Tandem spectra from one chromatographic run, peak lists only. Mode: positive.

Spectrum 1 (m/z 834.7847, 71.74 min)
110.1340 [24]
129.1435 [27]
142.8945 [27]
159.0633 [24]
184.0728 [1000]
185.0761 [180]
186.0779 [67]
248.2348 [24]
363.1182 [27]
399.3823 [27]
634.5214 [30]
685.9946 [26]
706.2175 [27]
730.6108 [28]
781.7025 [33]

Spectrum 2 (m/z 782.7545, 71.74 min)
95.0850 [65]
146.9815 [759]
177.8795 [48]
184.0728 [1000]
239.2385 [75]
323.2581 [49]
346.2623 [48]
435.6635 [46]
485.2434 [45]
509.4524 [133]
523.4736 [124]
535.9412 [57]
553.8927 [58]
557.8258 [68]
577.5195 [295]
599.4980 [394]
652.9135 [51]
723.4797 [129]

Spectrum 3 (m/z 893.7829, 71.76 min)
313.2510 [163]
369.3109 [50]
563.5981 [1000]
578.5929 [50]
579.5941 [81]
580.5843 [55]
591.6177 [85]
592.6036 [139]
593.6292 [191]
594.6225 [115]
605.6292 [63]
606.6196 [63]
607.6009 [57]
608.6077 [37]
611.5805 [486]
619.6910 [62]
620.6880 [54]
637.6339 [76]
651.6006 [258]
653.6107 [166]
875.8410 [108]
876.8632 [71]

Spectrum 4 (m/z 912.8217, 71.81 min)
315.2416 [32]
563.5988 [107]
564.6102 [353]
565.6187 [292]
579.6135 [23]
580.6176 [20]
611.5919 [33]
612.6274 [130]
613.6222 [138]
627.6306 [41]
628.5748 [30]
652.6304 [37]
653.6266 [61]
655.6322 [44]
894.0740 [28]
895.1030 [104]
895.8676 [1000]
896.6815 [21]

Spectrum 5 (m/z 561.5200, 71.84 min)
121.0001 [132]
123.0166 [123]
135.0338 [197]
137.0099 [110]
149.0337 [142]
151.0870 [77]
163.0571 [121]
165.1360 [67]
177.1005 [147]
191.1135 [141]
193.2157 [62]
205.1577 [83]
219.1729 [91]
233.2925 [59]
237.2616 [91]
279.2550 [89]
289.2704 [461]
295.2604 [113]
305.2901 [84]
307.2862 [1000]
503.3884 [65]
543.5505 [302]

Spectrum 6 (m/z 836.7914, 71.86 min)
523.5899 [41]
535.6506 [125]
536.6198 [154]
537.5873 [705]
538.6176 [58]
539.6689 [97]
549.6175 [296]
550.5474 [45]
551.6285 [356]
562.7401 [187]
563.6076 [1000]
564.6746 [263]
565.6011 [623]
577.7085 [454]
579.6802 [81]
590.7468 [95]
591.6782 [215]
776.6687 [39]
777.7407 [115]
778.8949 [38]
818.7225 [199]
819.8823 [401]

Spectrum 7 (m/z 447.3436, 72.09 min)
85.0375 [254]
99.0763 [222]
141.0593 [792]
148.9512 [87]
289.1040 [1000]
307.1721 [383]
429.3342 [52]

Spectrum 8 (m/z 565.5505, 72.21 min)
113.1318 [120]
123.0700 [182]
127.0745 [165]
137.0215 [140]
141.0514 [211]
151.1533 [127]
155.0877 [305]
169.1708 [283]
183.1715 [224]
197.1714 [139]
225.1942 [225]
239.2570 [357]
253.2326 [396]
267.3151 [128]
281.2417 [820]
291.2722 [326]
297.3128 [255]
307.2344 [118]
309.3076 [1000]
507.3802 [117]
547.4696 [647]
548.5188 [300]

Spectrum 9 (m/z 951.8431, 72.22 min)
90.9227 [389]
93.0222 [408]
95.0850 [724]
109.1010 [598]
121.1008 [777]
123.1157 [542]
175.8933 [396]
313.2508 [964]
353.1506 [332]
358.8664 [421]
379.8716 [373]
439.4225 [394]
605.5538 [527]
606.5405 [886]
640.2964 [456]
646.5863 [911]
668.5641 [1000]
669.5768 [602]
782.4293 [405]
840.2865 [500]
933.9536 [518]

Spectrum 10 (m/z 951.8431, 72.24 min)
603.7109 [167]
604.7407 [179]
605.7490 [204]
606.7783 [310]
625.6478 [85]
626.6817 [180]
639.6850 [103]
640.6949 [248]
641.7286 [81]
652.6672 [135]
653.7593 [115]
654.6501 [218]
655.7500 [110]
667.7717 [160]
668.7300 [368]
669.6218 [208]
866.8365 [154]
891.8698 [238]
894.0215 [97]
933.2529 [202]
934.1477 [520]
934.9814 [1000]

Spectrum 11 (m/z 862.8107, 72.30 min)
91.1158 [116]
95.0843 [158]
106.8445 [117]
109.0999 [168]
112.1210 [127]
184.0724 [879]
185.0763 [204]
241.8090 [140]
248.7960 [121]
265.2518 [231]
359.2380 [127]
503.3781 [156]
558.6950 [134]
563.4993 [1000]
577.5153 [446]
589.5186 [267]
591.5375 [174]
594.6519 [203]
596.3095 [121]
603.5361 [168]
756.1862 [151]

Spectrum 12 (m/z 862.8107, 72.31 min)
240.2473 [23]
241.2951 [27]
535.6644 [21]
563.6043 [905]
565.6627 [27]
575.5251 [27]
577.5870 [279]
578.6056 [59]
579.6365 [52]
589.6050 [1000]
591.6459 [91]
603.6480 [88]
604.6278 [151]
605.6414 [186]
617.7039 [35]
844.0836 [39]
844.9235 [84]
845.8835 [587]

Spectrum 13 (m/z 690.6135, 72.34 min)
92.8818 [73]
95.0843 [68]
97.0999 [93]
104.9586 [60]
111.1159 [84]
174.9333 [75]
177.8585 [67]
183.1071 [73]
184.0728 [1000]
185.2289 [68]
232.9005 [65]
339.0201 [69]
536.0334 [73]

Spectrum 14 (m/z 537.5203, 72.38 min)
99.0999 [99]
113.0287 [123]
123.0245 [60]
127.0710 [167]
136.9963 [65]
141.0460 [191]
151.1426 [51]
155.1747 [239]
165.1647 [47]
169.1003 [174]
183.2198 [91]
193.1536 [47]
225.2034 [385]
239.2705 [161]
263.2516 [324]
280.0536 [51]
281.2349 [1000]
282.3491 [72]
297.2664 [366]
309.2885 [92]
519.6001 [115]
520.2619 [82]

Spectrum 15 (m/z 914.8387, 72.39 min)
565.6403 [134]
566.6109 [338]
567.5975 [295]
612.5901 [73]
613.5900 [81]
626.6035 [21]
627.5633 [27]
640.6510 [72]
641.6319 [93]
654.6652 [21]
655.6436 [36]
897.1439 [105]
897.8675 [1000]

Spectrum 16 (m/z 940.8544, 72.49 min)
591.6483 [103]
592.6392 [324]
593.6334 [307]
639.6566 [35]
640.6220 [107]
641.6254 [127]
652.6183 [36]
653.6374 [46]
655.6238 [42]
656.6320 [24]
880.7038 [36]
921.9542 [24]
923.1946 [136]
923.9072 [1000]

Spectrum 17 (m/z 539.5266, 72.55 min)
282.1968 [31]
300.3244 [850]
301.2956 [1000]
338.3936 [102]
521.5234 [37]
522.3767 [21]

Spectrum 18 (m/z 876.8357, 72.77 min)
549.6847 [33]
563.6333 [49]
575.6218 [50]
577.6404 [1000]
589.6254 [21]
591.6613 [41]
603.6460 [472]
605.6426 [47]
859.0693 [22]
859.9042 [180]

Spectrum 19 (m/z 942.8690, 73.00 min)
593.6997 [115]
594.6819 [343]
595.6518 [266]
621.6952 [22]
640.6362 [86]
641.6778 [99]
643.7233 [22]
654.6538 [25]
655.6216 [31]
668.6908 [45]
669.6732 [57]
924.0608 [39]
925.2460 [143]
925.9246 [1000]

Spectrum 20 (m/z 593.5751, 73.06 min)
113.1493 [146]
127.0864 [147]
141.1283 [250]
155.0713 [242]
169.1303 [224]
183.1675 [261]
197.2057 [192]
253.2381 [362]
254.3065 [186]
291.3093 [279]
307.3044 [367]
308.3358 [472]
309.3195 [1000]
310.3030 [535]
319.3585 [170]
323.4034 [169]
324.3784 [237]
325.3058 [188]
335.2572 [203]
336.4122 [205]
337.3360 [251]
575.6492 [172]

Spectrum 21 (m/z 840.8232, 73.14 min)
184.0237 [62]
537.3285 [126]
538.5301 [135]
553.7032 [80]
565.6433 [176]
566.6064 [391]
567.6130 [383]
585.5840 [106]
594.6717 [121]
595.5792 [69]
677.7490 [63]
710.9814 [65]
780.7557 [146]
781.6732 [110]
782.7740 [136]
784.8574 [82]
793.6519 [64]
806.8550 [101]
813.9608 [77]
822.8802 [1000]
823.7508 [320]
832.3176 [67]

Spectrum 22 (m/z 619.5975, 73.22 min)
345.3950 [340]
363.4468 [843]
391.4120 [400]
601.5936 [1000]

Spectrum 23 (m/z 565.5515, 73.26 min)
113.1074 [159]
127.1718 [146]
141.1255 [224]
155.0786 [267]
169.1345 [301]
183.1649 [289]
211.2652 [119]
225.2335 [97]
239.2999 [112]
253.3099 [288]
281.2888 [448]
291.3432 [334]
309.3594 [1000]
507.5494 [95]
529.6349 [94]
547.5092 [714]
548.5161 [307]

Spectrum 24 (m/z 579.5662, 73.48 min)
123.0848 [50]
151.0264 [64]
197.1577 [54]
239.1297 [241]
240.2305 [54]
265.2681 [94]
266.2397 [93]
267.2509 [163]
268.2319 [83]
282.3395 [51]
296.3060 [145]
305.2383 [47]
323.3822 [58]
338.3958 [96]
352.4254 [89]
503.4013 [49]
519.4313 [146]
521.4273 [80]
543.5494 [58]
560.6234 [51]
561.5606 [367]
562.6546 [1000]

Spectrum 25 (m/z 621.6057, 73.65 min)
137.0930 [150]
155.0644 [218]
169.1230 [165]
183.1692 [177]
211.2234 [174]
239.2957 [175]
281.2767 [267]
282.2566 [181]
309.3824 [207]
337.3904 [301]
338.3832 [297]
345.3894 [315]
346.3672 [680]
347.3289 [234]
363.4003 [661]
364.3812 [1000]
365.3891 [372]
374.4200 [300]
391.4346 [232]
392.4636 [672]
393.4199 [159]
603.6086 [222]

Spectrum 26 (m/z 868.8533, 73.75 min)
126.0666 [176]
133.8762 [146]
135.0091 [174]
184.0728 [1000]
209.9924 [179]
257.1377 [164]
400.4591 [179]
485.2932 [198]
524.8846 [156]
546.8104 [167]
585.3052 [148]
615.6299 [307]
674.3793 [154]
683.7789 [186]
768.7093 [171]
773.6169 [191]
822.8889 [193]

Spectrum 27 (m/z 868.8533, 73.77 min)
560.6453 [118]
565.8996 [111]
567.3567 [94]
585.5412 [86]
587.5803 [129]
594.5804 [115]
595.7064 [207]
613.7017 [129]
615.7850 [153]
616.7509 [413]
622.7679 [85]
756.9631 [91]
783.6725 [249]
808.6994 [277]
809.7773 [185]
810.8227 [177]
823.6996 [78]
832.8604 [137]
840.2134 [85]
841.0110 [136]
850.8248 [1000]
851.8027 [691]

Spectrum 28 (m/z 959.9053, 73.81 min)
578.6010 [35]
590.6229 [59]
603.8006 [53]
604.6547 [138]
631.7213 [58]
632.7488 [90]
633.7213 [32]
645.8730 [32]
646.7433 [86]
659.7037 [433]
660.7120 [1000]
672.7902 [49]
673.7859 [117]
674.7520 [249]
685.8617 [63]
686.8002 [140]
688.8176 [82]
899.7829 [63]
925.0870 [66]
941.2864 [45]
942.1950 [216]
942.9952 [835]

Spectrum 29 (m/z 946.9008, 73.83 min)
577.6998 [119]
578.6194 [229]
579.6636 [70]
595.7328 [86]
622.7890 [70]
645.7273 [96]
646.7027 [133]
647.7209 [300]
648.7634 [98]
649.7150 [213]
661.7449 [76]
663.8091 [79]
664.8209 [260]
671.9124 [94]
672.6983 [170]
673.7009 [435]
675.7914 [126]
689.7233 [122]
690.7091 [182]
911.9665 [94]
928.9004 [277]
929.9192 [1000]

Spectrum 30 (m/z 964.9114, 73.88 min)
549.5997 [61]
550.6257 [144]
551.6291 [86]
577.6559 [417]
578.6513 [1000]
579.6377 [720]
606.6727 [139]
607.6497 [109]
661.8215 [53]
662.7736 [210]
663.7717 [455]
664.7617 [873]
665.7338 [912]
689.7953 [196]
690.7900 [833]
691.7578 [972]
692.7675 [104]
693.7440 [129]
718.8085 [61]
719.8085 [80]
947.0677 [56]
947.9907 [179]

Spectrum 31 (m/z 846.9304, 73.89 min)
282.3152 [10]
294.3152 [9]
296.3310 [65]
297.3340 [9]
352.3933 [33]
520.5817 [15]
534.5963 [225]
535.6001 [76]
538.5916 [21]
562.6273 [31]
563.6326 [11]
576.6436 [31]
577.6462 [11]
590.6590 [407]
591.6620 [147]
594.6534 [43]
595.6578 [14]
618.6900 [14]
828.9259 [169]
829.9292 [95]
830.9285 [11]
846.9344 [1000]

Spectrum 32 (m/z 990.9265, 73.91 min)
576.6034 [101]
577.6159 [92]
578.5850 [72]
579.6129 [59]
603.6416 [175]
604.6107 [490]
605.6043 [435]
606.6103 [77]
607.6402 [74]
663.7138 [53]
688.7454 [114]
689.7527 [344]
690.7430 [811]
691.7227 [1000]
692.7111 [69]
693.7298 [84]
716.7531 [77]
717.7511 [134]
718.7457 [64]
719.7530 [101]
973.2595 [60]
973.9845 [224]

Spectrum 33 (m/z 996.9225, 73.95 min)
101.0973 [347]
116.9915 [313]
165.8200 [366]
165.8562 [402]
174.9603 [364]
199.8357 [352]
201.2115 [346]
202.1925 [331]
384.6743 [401]
433.5023 [316]
451.8198 [536]
519.7614 [399]
702.6912 [382]
745.5097 [1000]
836.0018 [379]
911.8253 [619]
955.0587 [421]

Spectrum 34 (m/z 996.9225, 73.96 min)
479.5158 [26]
627.5624 [28]
639.6833 [31]
647.7433 [232]
649.7313 [135]
650.7059 [209]
651.6988 [200]
667.7079 [27]
675.7822 [37]
695.5803 [43]
697.8167 [50]
723.8090 [158]
739.7172 [58]
911.8406 [199]
923.0837 [59]
937.0446 [74]
939.0505 [96]
953.0501 [33]
961.0210 [44]
962.0132 [59]
979.0847 [382]
979.9433 [1000]

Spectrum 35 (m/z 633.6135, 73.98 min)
135.0472 [113]
151.0971 [110]
197.2144 [107]
233.1496 [115]
239.2511 [136]
247.3078 [149]
265.2591 [268]
275.3213 [142]
295.3109 [109]
297.2633 [104]
321.3911 [201]
349.3949 [138]
363.3621 [151]
377.3948 [903]
391.4716 [285]
405.4748 [164]
559.3953 [148]
573.5197 [251]
575.6674 [112]
597.6472 [199]
615.6383 [1000]
616.6508 [207]

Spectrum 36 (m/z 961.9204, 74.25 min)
577.5550 [208]
578.6052 [257]
603.6500 [74]
604.6983 [84]
605.6418 [73]
606.6816 [269]
633.7232 [80]
634.6939 [136]
660.7715 [134]
661.7266 [429]
662.7079 [772]
673.6866 [158]
674.7413 [399]
687.8000 [209]
688.7614 [644]
690.8673 [103]
903.9779 [102]
925.8117 [73]
927.0455 [301]
943.4292 [156]
944.2229 [342]
944.9933 [1000]

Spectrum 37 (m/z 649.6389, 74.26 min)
155.1929 [191]
169.0281 [177]
183.0937 [177]
197.1477 [199]
211.1875 [162]
225.2477 [140]
239.2858 [243]
253.2147 [119]
281.2971 [132]
297.2736 [168]
365.4266 [176]
366.3596 [123]
373.4584 [229]
374.4099 [458]
375.4322 [521]
392.4780 [786]
393.4403 [775]
589.5159 [244]
593.3870 [486]
613.6061 [129]
631.6225 [1000]
632.7242 [196]

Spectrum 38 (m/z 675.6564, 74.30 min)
151.1436 [102]
155.0021 [146]
211.2199 [103]
247.2414 [104]
253.2859 [162]
265.2958 [157]
281.3103 [113]
307.2411 [1000]
323.3240 [247]
373.4530 [208]
375.4493 [324]
391.4359 [602]
392.4564 [347]
393.4408 [590]
401.3791 [132]
601.6771 [106]
615.5070 [211]
617.5850 [100]
639.6194 [121]
657.0312 [110]
657.7831 [952]
658.7448 [248]

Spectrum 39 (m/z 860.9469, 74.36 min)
124.9995 [34]
184.0727 [1000]
185.0763 [205]
186.0771 [63]
860.9540 [115]

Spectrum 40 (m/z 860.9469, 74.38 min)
183.9111 [179]
185.0157 [36]
186.0880 [21]
197.2022 [26]
211.1281 [23]
563.7139 [20]
589.6721 [41]
604.3207 [51]
800.8234 [28]
802.8061 [27]
842.1405 [63]
842.9302 [278]
843.9605 [1000]
844.7745 [22]

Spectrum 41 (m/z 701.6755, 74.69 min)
165.1251 [61]
191.2012 [65]
193.1847 [65]
205.2533 [63]
219.1647 [80]
233.2131 [106]
247.2790 [82]
261.3001 [56]
265.3027 [61]
293.3448 [57]
307.3450 [96]
317.3073 [72]
335.3802 [60]
345.4080 [46]
349.4138 [49]
351.4009 [66]
373.4020 [562]
391.4584 [1000]
401.4875 [521]
419.5098 [935]
683.6531 [331]
684.6351 [122]

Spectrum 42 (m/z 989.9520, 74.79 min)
576.3409 [118]
577.5383 [204]
578.6362 [369]
603.6033 [255]
604.6049 [219]
606.6924 [290]
661.7186 [98]
662.9183 [100]
687.8140 [149]
688.7435 [311]
689.8214 [309]
690.7327 [1000]
716.8687 [198]
859.9091 [83]
904.7209 [81]
928.5774 [107]
929.9930 [172]
931.6129 [133]
954.5336 [91]
955.1425 [130]
972.0056 [423]
973.0142 [336]

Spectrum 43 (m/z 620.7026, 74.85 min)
620.9240 [1000]

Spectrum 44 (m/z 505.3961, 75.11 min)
123.0579 [38]
205.1283 [36]
349.2914 [36]
411.2812 [33]
417.3694 [60]
429.3326 [59]
442.1301 [34]
443.4117 [86]
445.3719 [180]
446.2164 [59]
447.3762 [198]
448.2350 [38]
449.4466 [55]
459.4947 [41]
461.3792 [88]
463.4306 [58]
469.5135 [90]
487.4097 [1000]
488.4671 [269]
489.4221 [41]
496.7709 [189]
497.5023 [87]

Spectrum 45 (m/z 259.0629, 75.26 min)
100.9222 [15]
114.9131 [79]
116.9677 [45]
156.9607 [71]
160.9732 [14]
161.1329 [14]
184.0007 [13]
199.1200 [17]
216.1325 [17]
217.0175 [128]
247.8842 [14]
259.0644 [1000]

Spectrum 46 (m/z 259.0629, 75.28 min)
113.0700 [44]
117.1533 [69]
121.0627 [53]
123.1470 [99]
157.0043 [148]
171.0789 [147]
175.1534 [109]
177.8662 [50]
181.0174 [72]
185.1433 [52]
189.1432 [79]
200.1641 [48]
201.2032 [149]
203.2359 [47]
215.1192 [55]
216.0929 [138]
217.0794 [384]
223.2574 [72]
227.1787 [48]
231.2472 [205]
241.2863 [1000]
242.2111 [254]

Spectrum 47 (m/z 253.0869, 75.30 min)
123.1137 [36]
125.0904 [33]
137.0885 [68]
138.0940 [148]
150.9857 [74]
169.0066 [104]
177.0894 [48]
178.1367 [47]
179.1683 [58]
181.1376 [44]
189.1557 [33]
191.1443 [53]
192.9412 [647]
195.0432 [356]
196.1783 [274]
207.2059 [79]
209.1775 [31]
210.9957 [1000]
217.1136 [102]
234.1566 [32]
235.1385 [960]
236.2358 [148]

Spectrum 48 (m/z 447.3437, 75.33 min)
85.0961 [253]
99.0399 [222]
141.0490 [831]
148.9735 [77]
289.1245 [1000]
307.1841 [367]
429.4106 [66]

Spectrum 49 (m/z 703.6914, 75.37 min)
183.9696 [783]
211.1489 [113]
225.2210 [78]
307.3152 [105]
335.3411 [119]
337.2817 [90]
339.3614 [220]
340.3170 [154]
349.3080 [91]
364.3951 [588]
365.2776 [608]
373.4203 [127]
391.3297 [289]
393.4490 [109]
419.4919 [248]
629.5244 [80]
643.5311 [306]
644.4284 [77]
645.6235 [112]
667.7988 [98]
685.5745 [1000]
686.6495 [403]

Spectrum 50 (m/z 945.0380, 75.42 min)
183.2187 [26]
197.1911 [27]
267.3140 [24]
589.8207 [23]
603.7026 [27]
645.9080 [25]
647.7756 [22]
671.7871 [32]
782.6725 [69]
783.7483 [71]
882.7872 [33]
884.2122 [26]
884.9209 [39]
885.8224 [35]
886.9664 [44]
900.0509 [26]
908.5681 [26]
909.6414 [48]
925.6857 [38]
926.8643 [271]
927.9881 [1000]
928.8532 [31]

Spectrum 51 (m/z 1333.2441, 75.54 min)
343.3811 [72]
552.6474 [92]
626.5937 [109]
722.7518 [99]
750.7180 [161]
966.2582 [77]
1161.4358 [69]
1168.8511 [105]
1190.2681 [82]
1203.0980 [93]
1219.0303 [100]
1234.1436 [92]
1245.3446 [176]
1246.1364 [104]
1259.6550 [69]
1261.2399 [72]
1273.1887 [248]
1289.9906 [95]
1297.3247 [172]
1314.4232 [180]
1315.3545 [575]
1316.2833 [1000]

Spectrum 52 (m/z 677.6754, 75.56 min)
155.1805 [90]
337.3762 [104]
393.4827 [185]
435.3579 [112]
485.4722 [112]
559.5811 [84]
576.3386 [132]
581.6583 [89]
592.6400 [131]
603.6281 [237]
615.6499 [101]
617.5028 [521]
618.4845 [133]
619.4673 [384]
621.6071 [187]
622.6082 [93]
631.6279 [148]
641.7172 [108]
659.5978 [1000]
660.6453 [651]
661.6209 [516]
668.9235 [110]

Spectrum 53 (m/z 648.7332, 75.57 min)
648.4564 [6]
648.5051 [6]
648.7363 [1000]

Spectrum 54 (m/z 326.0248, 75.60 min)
222.9933 [58]
223.9775 [73]
224.9782 [323]
248.9732 [23]
265.0040 [25]
266.0051 [428]
266.9885 [1000]

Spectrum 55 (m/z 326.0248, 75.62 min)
109.0834 [33]
123.0583 [57]
221.1895 [40]
238.1880 [62]
241.0800 [36]
252.1573 [90]
262.2856 [33]
265.1876 [136]
265.9661 [1000]
267.0089 [404]
268.0558 [117]
280.3096 [62]
282.2633 [46]
283.2150 [70]
284.1976 [81]
289.3385 [57]
290.2815 [72]
291.2965 [99]
298.2195 [38]
307.2122 [542]
308.2171 [831]
309.1859 [225]

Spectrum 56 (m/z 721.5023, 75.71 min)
183.9927 [515]
272.2905 [212]
300.3661 [370]
314.3901 [75]
464.3657 [77]
563.5399 [89]
595.3441 [98]
597.7393 [142]
631.7333 [81]
632.7628 [74]
633.5622 [97]
647.5777 [127]
660.6929 [108]
661.5755 [510]
662.6212 [94]
663.5476 [272]
665.2001 [133]
685.6057 [207]
702.8605 [266]
703.7339 [1000]
704.7502 [355]
705.5402 [109]

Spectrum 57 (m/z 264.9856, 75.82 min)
95.0849 [27]
97.1006 [25]
109.1007 [21]
135.1166 [20]
149.1325 [20]
221.9921 [164]
222.9761 [1000]
223.9776 [424]
224.9783 [129]
241.9875 [33]
247.2417 [42]
247.9714 [39]
251.9825 [27]
264.9858 [429]

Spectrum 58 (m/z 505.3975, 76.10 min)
227.1738 [41]
315.2621 [44]
347.2686 [62]
411.4464 [59]
428.4273 [59]
429.4607 [44]
431.3951 [67]
437.3909 [50]
443.4459 [82]
445.3255 [319]
446.5261 [77]
447.3416 [180]
448.3119 [55]
463.4366 [60]
469.5596 [110]
470.5514 [59]
486.6638 [67]
487.5228 [1000]
488.4919 [473]
489.6633 [46]
496.9344 [203]
497.5455 [62]

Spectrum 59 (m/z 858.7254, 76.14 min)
183.9785 [1000]
594.5375 [35]
622.7310 [45]
675.9047 [20]
773.9141 [24]
784.3349 [21]
798.8303 [43]
799.7231 [28]
800.8647 [33]
840.7438 [140]
841.7509 [46]

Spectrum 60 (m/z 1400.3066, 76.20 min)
620.6621 [104]
960.9982 [103]
1023.1597 [154]
1090.0519 [98]
1159.2134 [136]
1165.1586 [93]
1208.0363 [86]
1227.2177 [95]
1232.2374 [80]
1233.2126 [108]
1300.5322 [108]
1301.2969 [161]
1328.2833 [88]
1340.4424 [139]
1342.1589 [146]
1356.4150 [122]
1357.0718 [89]
1358.2233 [80]
1381.5055 [184]
1382.7308 [464]
1383.4357 [1000]
1384.7311 [114]

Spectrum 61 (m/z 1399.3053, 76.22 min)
395.4214 [77]
749.6561 [69]
753.7167 [60]
805.9662 [58]
821.9059 [57]
885.9739 [59]
899.9973 [65]
1147.2747 [65]
1190.3024 [62]
1226.4518 [65]
1245.0852 [74]
1300.2997 [63]
1314.1285 [91]
1327.9869 [64]
1336.4839 [111]
1339.2750 [100]
1341.3149 [78]
1362.5695 [75]
1367.5618 [99]
1381.2875 [221]
1382.3827 [1000]
1383.0692 [71]

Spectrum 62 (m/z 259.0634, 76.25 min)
123.0280 [72]
135.0204 [47]
147.1047 [132]
156.9217 [166]
171.1320 [67]
174.0120 [65]
175.1381 [81]
177.1486 [117]
182.0534 [50]
183.2008 [82]
185.1381 [112]
189.1135 [72]
199.1651 [357]
201.1614 [82]
203.0753 [114]
213.1358 [140]
215.9789 [174]
217.0459 [642]
218.2008 [79]
230.2151 [48]
241.1111 [1000]
242.0199 [315]

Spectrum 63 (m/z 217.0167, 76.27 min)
107.1046 [39]
115.0565 [67]
121.1200 [26]
132.9797 [24]
155.0666 [223]
156.1519 [53]
157.0497 [1000]
158.0318 [34]
161.0961 [27]
173.0510 [337]
174.0410 [21]
175.1456 [36]
181.0790 [37]
189.1965 [55]
199.1135 [351]
200.2234 [54]

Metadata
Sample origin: Homo sapiens
MS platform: LTQ Orbitrap Velos
Preparation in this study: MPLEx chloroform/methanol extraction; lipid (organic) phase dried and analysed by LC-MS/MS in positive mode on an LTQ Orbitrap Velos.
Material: Calu-3 2B4 cells
Time: 24 hours
Method: lipidomics, positive mode
Treatment: mock infection
Title: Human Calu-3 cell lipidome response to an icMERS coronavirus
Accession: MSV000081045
